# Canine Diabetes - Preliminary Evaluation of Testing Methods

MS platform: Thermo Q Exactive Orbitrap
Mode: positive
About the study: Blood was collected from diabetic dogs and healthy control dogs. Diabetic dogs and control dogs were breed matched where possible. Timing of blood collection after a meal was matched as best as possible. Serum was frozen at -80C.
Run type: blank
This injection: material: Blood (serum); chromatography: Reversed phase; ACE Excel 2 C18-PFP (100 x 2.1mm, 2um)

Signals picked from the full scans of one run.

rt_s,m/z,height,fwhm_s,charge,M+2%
3,153.088,5.0e5,1,-,-
4,126.077,6.3e5,2,-,-
4,152.067,4.2e5,1,-,-
4,141.088,3.7e5,1,-,-
4,127.098,3.7e5,1,-,-
4,154.083,3.1e5,1,-,-
4,156.051,3.0e5,1,-,-
4,140.057,2.5e5,1,-,-
4,168.099,2.4e5,1,-,-
4,140.093,1.9e5,1,-,-
4,166.083,1.9e5,1,-,-
4,103.061,1.8e5,1,-,-
4,155.974,1.5e5,1,-,-
4,116.045,1.0e5,1,-,-
4,150.077,9.5e4,1,-,-
4,103.086,6.3e5,1,-,-
4,242.284,5.5e5,1,-,-
4,125.082,3.9e5,1,-,-
4,97.076,3.7e5,1,-,-
4,197.000,3.6e5,1,-,-
4,165.113,3.4e5,1,-,-
4,834.599,3.4e5,1,-,-
4,88.112,3.3e5,1,-,-
4,87.055,3.2e5,1,-,-
4,780.550,3.0e5,1,-,-
4,108.068,2.8e5,1,-,-
4,772.585,2.5e5,1,-,-
4,121.051,2.4e5,1,-,-
4,100.050,2.1e5,1,-,-
4,130.097,1.8e5,1,-,-
4,169.094,1.8e5,1,-,-
4,126.066,1.8e5,1,-,-
4,138.102,1.6e5,1,-,-
4,199.975,1.4e5,1,-,-
4,118.527,1.4e5,1,-,-
4,479.714,1.3e5,1,-,-
4,115.123,9.9e4,1,-,-
4,226.011,6.6e5,1,-,-
4,120.015,6.2e5,1,-,-
4,432.261,5.6e5,1,-,-
